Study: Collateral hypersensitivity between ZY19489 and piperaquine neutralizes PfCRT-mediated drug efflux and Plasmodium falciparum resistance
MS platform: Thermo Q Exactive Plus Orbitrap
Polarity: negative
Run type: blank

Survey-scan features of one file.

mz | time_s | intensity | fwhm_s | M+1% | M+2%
387.177 | 1119 | 8.4e4 | 9 | - | -
298.167 | 1120 | 3.6e5 | 6 | - | -
352.177 | 1120 | 3.6e5 | 6 | 21 | -
267.208 | 1120 | 2.4e5 | 6 | 19 | -
438.287 | 1120 | 2.3e5 | 4 | 23 | -
439.318 | 1120 | 2.0e5 | 10 | 21 | -
296.223 | 1120 | 8.4e4 | 6 | - | -
261.197 | 1120 | 5.7e4 | 6 | - | -
351.266 | 1121 | 5.0e5 | 6 | 24 | -
440.302 | 1121 | 1.1e5 | 5 | - | -
324.146 | 1121 | 1.1e5 | 8 | - | -
454.282 | 1121 | 9.9e4 | 5 | - | -
475.279 | 1121 | 7.6e4 | 5 | - | -
453.298 | 1121 | 3.8e5 | 6 | 29 | -
333.154 | 1121 | 2.9e5 | 5 | - | -
454.329 | 1121 | 2.3e5 | 5 | 28 | -
296.151 | 1121 | 2.2e5 | 6 | 14 | -
368.317 | 1121 | 1.7e5 | 6 | 25 | -
372.251 | 1121 | 1.6e5 | 5 | - | -
312.229 | 1121 | 1.4e5 | 5 | - | -
439.355 | 1121 | 1.3e5 | 11 | 29 | -
332.158 | 1121 | 1.3e5 | 5 | - | -
333.219 | 1121 | 1.2e5 | 6 | - | -
453.334 | 1121 | 8.7e4 | 16 | - | -
333.189 | 1121 | 8.6e4 | 12 | - | -
335.169 | 1122 | 4.6e5 | 5 | 30 | -
470.324 | 1122 | 3.2e5 | 5 | 26 | 17
256.192 | 1122 | 2.4e5 | 6 | - | -
473.324 | 1122 | 2.2e5 | 5 | 19 | -
334.173 | 1122 | 2.2e5 | 5 | - | -
471.308 | 1122 | 1.5e5 | 4 | - | -
526.339 | 1122 | 1.4e5 | 4 | - | -
540.366 | 1122 | 1.1e5 | 8 | 31 | -
610.408 | 1122 | 1.1e5 | 4 | - | -
456.297 | 1122 | 1.0e5 | 6 | - | -
475.354 | 1122 | 8.6e4 | 5 | - | -
493.365 | 1122 | 6.8e4 | 6 | - | -
555.366 | 1122 | 5.9e4 | 13 | - | -
479.349 | 1122 | 5.9e4 | 8 | - | -
528.355 | 1122 | 4.6e5 | 4 | 32 | -
